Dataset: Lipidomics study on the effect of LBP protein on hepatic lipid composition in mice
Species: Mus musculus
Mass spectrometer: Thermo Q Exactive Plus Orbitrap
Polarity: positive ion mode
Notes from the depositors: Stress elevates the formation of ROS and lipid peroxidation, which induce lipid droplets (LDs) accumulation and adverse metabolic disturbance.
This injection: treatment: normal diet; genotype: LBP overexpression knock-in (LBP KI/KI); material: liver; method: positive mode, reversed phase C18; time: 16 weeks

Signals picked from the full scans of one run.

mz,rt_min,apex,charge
878.8182,5.47,7.8e4,-
554.5289,5.52,1.0e5,-
491.4595,5.54,5.2e5,1
531.4521,5.54,4.4e5,1
772.6184,5.54,1.2e5,1
568.5186,5.54,1.0e5,-
556.4442,5.54,7.4e4,-
261.1326,5.60,8.1e4,-
728.5924,5.63,1.3e5,-
288.9232,5.70,7.3e5,-
326.3431,5.74,3.9e5,1
495.4908,5.76,1.5e5,-
431.1810,5.76,9.0e4,-
684.5661,5.76,8.5e4,-
876.8050,5.79,3.0e5,1
874.7895,5.79,1.9e5,-
702.2173,5.88,6.5e5,1
729.2278,5.88,1.6e5,-
580.4364,5.90,1.7e5,-
884.5479,5.93,3.3e5,1
385.2752,5.93,1.8e5,-
889.5027,5.93,1.4e5,1
774.5677,5.93,9.3e4,-
790.5628,5.95,1.7e5,1
352.3588,5.95,1.1e5,-
424.8986,6.06,1.5e5,-
294.8797,6.06,9.9e4,-
651.3874,6.08,1.0e5,-
624.4504,6.11,1.8e5,1
360.3252,6.11,1.5e5,-
312.3273,6.11,1.1e5,-
340.3223,6.11,1.0e5,-
422.2960,6.11,8.6e4,-
860.5477,6.20,8.2e4,-
441.2996,6.24,1.8e5,-
393.3001,6.24,1.0e5,-
876.8053,6.27,1.9e5,1
962.6753,6.27,1.6e5,-
656.5128,6.27,1.5e5,1
881.7608,6.27,1.2e5,-
874.7892,6.27,1.2e5,-
436.3441,6.27,1.0e5,-
464.3758,6.27,9.7e4,-
879.7446,6.27,8.9e4,-
236.1688,6.27,7.8e4,-
857.7608,6.27,7.6e4,-
955.5741,6.29,3.4e5,1
939.6000,6.29,3.2e5,1
934.6449,6.29,2.8e5,1
661.4688,6.29,2.4e5,1
371.3171,6.29,1.2e5,-
484.4750,6.33,7.4e4,-
836.5477,6.36,2.9e5,1
596.2262,6.36,8.7e4,-
385.2754,6.36,8.4e4,-
356.9108,6.51,1.9e5,-
606.4795,6.51,1.7e5,1
783.5949,6.54,1.2e5,-
340.3588,6.56,3.3e5,1
600.5233,6.58,1.2e5,-
410.4737,6.63,1.1e5,-
547.5225,6.67,1.5e5,-
587.5155,6.67,9.3e4,-
822.5689,6.67,8.6e4,-
856.5174,6.70,1.1e5,-
278.8944,6.74,1.0e5,-
226.9526,6.79,3.7e5,-
852.5576,6.81,1.9e5,1
857.5209,6.81,1.0e5,-
874.5478,6.83,2.9e5,1
879.5039,6.83,1.6e5,-
597.4913,6.83,1.5e5,1
776.5824,6.83,7.9e4,-
901.4855,6.83,7.8e4,-
792.5789,6.83,7.4e4,-
876.8049,6.86,2.6e5,-
874.7897,6.86,1.5e5,-
774.5679,6.86,9.7e4,1
362.8670,6.88,8.8e4,-
854.5592,6.88,8.0e4,-
778.5419,6.90,1.3e5,1
850.5475,6.99,2.0e5,1
752.5267,6.99,1.5e5,1
833.5211,6.99,1.1e5,-
855.5030,7.01,1.3e5,-
573.4910,7.01,1.2e5,-
832.5168,7.01,1.2e5,-
776.2362,7.06,7.8e5,1
803.2474,7.06,2.0e5,-
430.9158,7.06,8.0e4,-
434.8544,7.06,7.9e4,-
900.5632,7.08,2.3e5,1
905.5199,7.08,1.2e5,1
623.5066,7.08,1.2e5,-
874.5485,7.11,4.8e5,1
597.4912,7.11,3.0e5,1
879.5037,7.11,2.6e5,1
857.5210,7.11,1.6e5,1
901.4862,7.11,1.1e5,-
368.3904,7.11,1.1e5,-
295.9578,7.11,1.1e5,-
800.5237,7.13,1.1e5,-
818.5948,7.13,1.0e5,1
778.5419,7.15,1.1e6,1
828.5580,7.15,4.9e5,1
728.5273,7.15,8.0e4,-
806.5579,7.17,2.8e5,-
802.5415,7.20,1.2e5,1
838.5633,7.22,3.4e5,1
843.5185,7.22,1.8e5,1
385.2753,7.22,1.2e5,-
798.5680,7.22,8.7e4,-
372.8836,7.24,8.3e4,-
876.5638,7.27,1.5e5,1
599.5067,7.27,8.5e4,-
782.5014,7.29,1.8e5,1
881.5185,7.29,9.6e4,1
878.5736,7.31,5.6e5,1
874.7894,7.31,2.2e5,-
608.4684,7.31,2.0e5,-
1372.8007,7.33,2.2e5,1
442.3557,7.36,3.0e5,-
728.5264,7.36,1.7e5,1
830.5582,7.36,1.3e5,-
1394.7832,7.36,1.2e5,1
304.8960,7.38,2.1e5,-
308.2959,7.38,8.1e4,-
272.9455,7.38,8.1e4,-
826.5391,7.40,2.9e5,1
429.3747,7.40,8.8e4,-
894.5259,7.40,8.2e4,-
888.5629,7.43,7.9e4,-
440.8716,7.43,7.7e4,-
736.4948,7.45,2.6e5,1
573.4908,7.45,2.2e5,1
850.5482,7.45,2.1e5,1
855.5025,7.45,1.3e5,-
833.5219,7.45,8.5e4,-
876.8051,7.47,3.0e5,1
556.5324,7.47,1.6e5,-
496.4229,7.47,9.6e4,-
385.2964,7.47,7.7e4,-
755.5451,7.49,5.9e5,1
874.7893,7.49,1.9e5,-
786.5103,7.49,1.8e5,-
800.5234,7.49,1.8e5,1
850.7888,7.49,9.2e4,-
675.5470,7.54,1.6e5,1
623.5068,7.56,1.3e6,1
905.5191,7.56,1.3e6,1
883.5370,7.56,6.7e5,1
927.5011,7.56,5.6e5,1
802.5392,7.56,3.2e5,1
712.4890,7.56,2.1e5,1
928.5930,7.56,2.0e5,-
599.5063,7.56,1.3e5,-
590.4836,7.56,1.2e5,-
269.1759,7.56,1.1e5,-
464.3759,7.56,7.8e4,-
921.4853,7.59,1.7e5,-
995.4889,7.59,1.6e5,1
989.4737,7.59,1.3e5,1
462.1486,7.59,1.2e5,-
876.5563,7.61,6.6e5,1
766.5417,7.61,2.6e5,1
368.3535,7.61,1.7e5,-
670.2454,7.61,1.5e5,-
826.5395,7.63,1.7e6,1
894.5280,7.63,3.3e5,1
842.5143,7.63,1.5e5,-
201.1361,7.63,1.3e5,-
301.5424,7.63,9.9e4,-
888.5099,7.65,9.9e4,-
420.3208,7.65,8.4e4,-
790.5621,7.68,2.2e5,-
926.5800,7.70,1.5e5,1
701.5623,7.72,4.7e5,1
874.4609,7.72,3.2e5,1
846.4638,7.72,3.0e5,1
868.4451,7.72,2.1e5,1
534.4875,7.72,2.0e5,-
723.5437,7.72,1.4e5,-
942.4499,7.72,1.2e5,1
862.4341,7.72,1.1e5,1
936.4324,7.72,8.9e4,-
202.1255,7.72,7.8e4,-
852.4795,7.75,8.9e5,1
704.5254,7.75,7.4e5,1
782.5637,7.75,2.8e5,-
884.4167,7.75,1.0e5,-
726.5080,7.75,9.0e4,-
950.4470,7.75,8.6e4,-
469.3312,7.75,7.6e4,-
380.2153,7.77,1.1e5,-
344.2808,7.77,1.0e5,-
776.5822,7.77,8.3e4,-
366.1998,7.77,7.8e4,-
549.4898,7.79,6.9e5,1
736.4941,7.79,2.4e5,-
876.8040,7.82,7.2e5,1
874.7889,7.82,4.6e5,1
776.5233,7.82,3.5e5,1
850.7892,7.82,1.7e5,-
856.5136,7.82,1.5e5,-
879.7446,7.82,7.7e4,-
834.5316,7.84,6.5e5,-
419.3173,7.84,2.2e5,-
327.0093,7.84,9.1e4,-
243.0203,7.84,8.8e4,-
897.4856,7.86,1.3e6,1
438.5051,7.86,1.1e6,1
965.4717,7.86,5.0e5,1
365.1067,7.86,3.7e5,-
474.3811,7.86,1.9e5,-
920.5422,7.86,1.9e5,-
1033.4596,7.86,1.8e5,-
1001.4687,7.86,1.8e5,-
223.1702,7.86,1.8e5,-
1039.4771,7.86,1.5e5,-
483.3699,7.86,1.4e5,-
532.4228,7.86,1.4e5,-
476.3602,7.86,1.3e5,-
550.8767,7.86,1.2e5,-
488.3606,7.86,9.8e4,-
614.4117,7.86,9.6e4,-
439.3435,7.86,9.5e4,-
357.3014,7.86,7.8e4,-
215.0923,7.86,7.3e4,-
971.4883,7.88,5.7e5,1
1741.0510,7.88,5.0e5,1
913.4561,7.88,4.6e5,-
868.5292,7.88,3.9e5,1
617.5171,7.88,3.2e5,-
960.6570,7.88,3.1e5,1
768.5559,7.88,2.7e5,-
219.1373,7.88,2.5e5,-
738.5098,7.88,2.4e5,-
207.6396,7.88,2.2e5,-
314.2784,7.88,1.9e5,-
546.4025,7.88,1.9e5,-
219.1437,7.88,1.7e5,-
447.3489,7.88,1.6e5,-
255.2329,7.88,1.6e5,-
207.6456,7.88,1.6e5,-
329.2696,7.88,1.5e5,-
915.4581,7.88,1.3e5,-
217.1959,7.88,1.3e5,-
210.1343,7.88,1.3e5,-
961.4585,7.88,1.3e5,-
201.1129,7.88,1.1e5,-
258.0986,7.88,1.1e5,-
264.1967,7.88,1.1e5,-
216.1602,7.88,1.0e5,-
759.2262,7.88,1.0e5,-
1278.3583,7.88,9.9e4,-
569.9075,7.88,9.5e4,-
316.2493,7.88,9.5e4,-
233.1543,7.88,9.5e4,-
227.1650,7.88,9.2e4,-
472.4377,7.88,9.2e4,-
208.1340,7.88,8.9e4,-
295.2642,7.88,8.7e4,-
207.1023,7.88,8.3e4,-
341.1971,7.88,8.3e4,-
323.2592,7.88,7.9e4,-
812.5245,7.90,7.4e5,1
538.5218,7.90,3.1e5,1
300.1456,7.90,2.7e5,-
513.8447,7.90,1.2e5,-
556.4441,7.90,1.2e5,-
530.4437,7.90,1.1e5,-
294.2156,7.90,1.1e5,-
404.3022,7.90,1.0e5,-
259.1185,7.90,1.0e5,-
269.1388,7.90,1.0e5,-
233.1910,7.90,9.7e4,-
949.4919,7.90,9.5e4,-
204.1238,7.90,9.5e4,-
446.3493,7.90,8.9e4,-
265.2533,7.90,8.8e4,-
249.1495,7.90,8.8e4,-
577.5205,7.90,8.2e4,-
253.1446,7.90,8.2e4,-
514.4123,7.90,7.5e4,-
516.3922,7.93,2.1e5,-
490.3759,7.93,1.6e5,-
629.5575,7.93,1.4e5,-
343.2493,7.93,1.3e5,-
236.1682,7.93,1.2e5,-
272.1504,7.93,1.0e5,-
225.2222,7.93,9.8e4,-
453.3593,7.93,9.1e4,-
388.2557,7.93,8.9e4,-
307.2277,7.93,8.6e4,-
544.4594,7.93,8.5e4,-
226.1810,7.93,8.2e4,-
784.4907,7.95,1.2e6,1
818.5122,7.95,5.1e5,1
870.5274,7.95,3.4e5,-
328.2588,7.95,1.4e5,-
839.6070,7.95,1.4e5,-
205.1230,7.95,1.2e5,-
370.2963,7.95,1.0e5,-
331.2853,7.95,9.7e4,-
300.2628,7.95,8.0e4,-
885.5520,7.97,1.7e6,1
929.5164,7.97,1.0e6,1
930.6089,7.97,5.1e5,1
923.5003,7.97,3.8e5,1
991.4867,7.97,2.0e5,-
881.7605,7.97,1.9e5,1
997.5046,7.97,1.8e5,1
355.2494,7.97,9.5e4,-
343.1553,7.97,9.5e4,-
330.3014,7.97,9.2e4,-
586.5435,7.97,8.5e4,-
505.3945,7.97,8.4e4,-
376.2706,7.97,7.8e4,-
902.8200,8.00,7.9e5,-
826.5397,8.00,5.7e5,-
852.8036,8.00,5.2e5,1
824.7732,8.00,3.5e5,-
880.8351,8.00,2.8e5,1
742.5413,8.00,2.8e5,-
496.3417,8.00,2.2e5,-
768.4979,8.00,2.1e5,-
939.4693,8.00,1.8e5,-
516.4280,8.00,1.5e5,-
489.3999,8.00,1.1e5,-
752.5235,8.02,1.5e6,1
265.2174,8.02,1.8e5,-
309.2435,8.02,1.7e5,-
345.2650,8.02,1.3e5,-
350.2554,8.02,9.0e4,-
253.2534,8.02,8.7e4,-
280.0978,8.02,8.6e4,-
879.5010,8.04,1.6e6,1
806.4999,8.04,1.2e6,1
880.5922,8.04,7.6e5,1
873.4851,8.04,6.2e5,1
947.4886,8.04,3.9e5,1
889.4563,8.04,2.4e5,-
337.2748,8.04,2.0e5,-
325.2020,8.04,1.4e5,-
957.4417,8.04,1.2e5,-
1009.4601,8.04,1.2e5,-
1015.4766,8.04,1.2e5,-
438.3809,8.04,1.1e5,-
232.1173,8.04,1.0e5,-
500.3969,8.04,9.7e4,-
339.2542,8.04,9.1e4,-
346.2599,8.04,8.4e4,-
326.2332,8.04,7.9e4,-
828.4802,8.07,3.9e5,1
941.4717,8.07,3.1e5,-
822.4651,8.07,1.8e5,-
850.4607,8.07,1.8e5,-
241.1445,8.07,1.5e5,-
844.4460,8.07,9.0e4,-
814.5392,8.09,5.0e5,-
549.4901,8.09,3.3e5,-
743.4870,8.09,1.7e5,-
267.1602,8.09,9.7e4,-
255.1235,8.09,8.9e4,-
486.3810,8.09,8.4e4,-
850.2545,8.11,1.1e6,1
810.5313,8.11,7.5e5,1
832.5143,8.11,1.9e5,1
840.5093,8.14,3.2e5,-
397.7556,8.14,1.9e5,-
906.6088,8.14,1.8e5,-
876.5106,8.14,1.3e5,-
315.2543,8.14,1.1e5,-
973.5009,8.14,1.1e5,-
243.0203,8.14,9.8e4,-
424.8982,8.14,8.5e4,-
601.5220,8.16,1.3e6,1
846.5270,8.16,1.2e6,1
883.5339,8.16,9.5e5,-
794.5127,8.16,9.0e5,1
856.5879,8.16,8.4e5,1
861.5519,8.16,6.4e5,1
815.6054,8.16,2.4e5,-
779.0424,8.16,2.2e5,-
914.5172,8.16,2.1e5,1
906.5214,8.16,2.1e5,-
836.4967,8.16,2.0e5,-
908.4948,8.16,1.8e5,-
898.4895,8.16,1.8e5,-
863.5147,8.16,1.7e5,-
237.2222,8.16,1.3e5,-
241.1809,8.16,1.1e5,-
814.6092,8.16,1.0e5,-
251.1651,8.16,9.6e4,-
233.2273,8.16,8.6e4,-
844.5283,8.18,9.6e5,1
689.5629,8.18,8.4e5,1
201.6457,8.18,2.7e5,-
890.5238,8.18,2.0e5,-
804.0471,8.18,2.0e5,-
